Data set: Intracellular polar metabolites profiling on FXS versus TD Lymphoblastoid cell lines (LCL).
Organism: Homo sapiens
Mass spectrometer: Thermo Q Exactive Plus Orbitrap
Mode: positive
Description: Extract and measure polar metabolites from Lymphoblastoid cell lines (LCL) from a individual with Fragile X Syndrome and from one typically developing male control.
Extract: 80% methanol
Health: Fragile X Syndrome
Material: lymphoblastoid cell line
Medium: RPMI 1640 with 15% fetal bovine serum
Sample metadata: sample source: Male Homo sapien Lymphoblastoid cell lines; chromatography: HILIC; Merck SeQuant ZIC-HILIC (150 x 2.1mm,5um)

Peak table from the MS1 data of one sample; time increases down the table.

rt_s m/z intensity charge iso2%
834 106.065 2.0e4 - -
835 302.196 3.2e4 - -
835 272.222 2.7e4 - -
835 288.253 2.5e4 - -
835 105.074 2.0e4 - -
837 125.082 3.4e4 - -
837 252.144 3.0e4 - -
837 204.123 2.7e4 - -
837 95.050 2.4e4 - -
837 226.936 2.3e4 - -
837 180.904 2.1e4 - -
838 217.104 1.1e5 - -
838 245.136 6.5e4 - -
838 289.162 6.3e4 - -
838 74.099 5.8e4 - -
838 261.130 4.7e4 - -
838 212.105 3.6e4 - -
838 233.078 3.3e4 - -
838 120.081 3.2e4 - -
838 225.185 3.1e4 - -
838 197.153 2.8e4 - -
838 134.096 2.7e4 - -
838 223.169 2.6e4 - -
838 145.985 2.5e4 - -
838 196.133 2.3e4 - -
840 828.087 4.9e4 - -
840 190.050 3.8e4 - -
841 215.154 1.1e5 - -
841 284.206 4.7e4 - -
841 183.149 2.8e4 - -
841 140.143 2.7e4 - -
841 148.112 2.7e4 - -
841 119.040 2.3e4 - -
843 210.149 3.8e4 - -
843 111.081 3.1e4 - -
843 103.095 2.9e4 - -
843 201.123 1.9e4 - -
844 130.154 8.1e4 - -
844 828.254 3.6e4 - -
844 297.242 2.8e4 - -
844 157.988 2.5e4 - -
845 187.144 2.9e4 - -
845 133.076 2.9e4 - -
845 216.159 2.7e4 - -
847 181.031 5.0e4 - -
847 221.017 3.6e4 - -
848 126.128 3.8e4 - -
848 117.066 3.3e4 - -
848 238.188 3.2e4 - -
848 91.030 2.8e4 - -
848 260.997 2.5e4 - -
851 710.220 5.5e4 - -
851 709.790 4.4e4 - -
851 286.958 3.8e4 - -
851 246.243 3.7e4 - -
851 202.167 2.9e4 - -
851 218.138 2.5e4 - -
851 185.128 2.2e4 - -
853 117.091 3.9e4 - -
854 244.190 3.3e4 - -
854 313.175 2.8e4 - -
856 171.138 3.4e4 - -
856 226.936 2.8e4 - -
856 199.133 2.7e4 - -
856 201.123 2.1e4 - -
857 131.082 2.7e4 - -
857 116.144 2.2e4 - -
859 215.223 3.7e4 - -
859 221.074 3.0e4 - -
859 124.052 3.0e4 - -
859 204.123 2.7e4 - -
860 223.118 2.5e4 - -
860 206.117 2.3e4 - -
862 124.044 4.1e4 - -
862 138.128 3.9e4 - -
862 828.087 3.6e4 - -
862 398.264 2.2e4 - -
863 219.989 3.9e4 - -
863 171.142 3.0e4 - -
863 112.095 2.6e4 - -
863 182.154 2.4e4 - -
864 171.157 2.8e4 - -
864 429.278 2.7e4 - -
866 197.008 5.3e4 - -
866 134.060 2.2e4 - -
866 102.055 2.2e4 - -
867 199.170 2.6e4 - -
867 204.226 2.3e4 - -
867 114.111 2.3e4 - -
867 232.118 2.0e4 - -
869 298.237 2.8e4 - -
869 383.217 2.3e4 - -
870 225.185 3.1e4 - -
870 182.190 2.6e4 - -
870 254.175 2.6e4 - -
872 284.206 3.4e4 - -
872 173.128 3.4e4 - -
872 187.108 2.9e4 - -
872 106.065 2.1e4 - -
872 145.101 1.9e4 - -
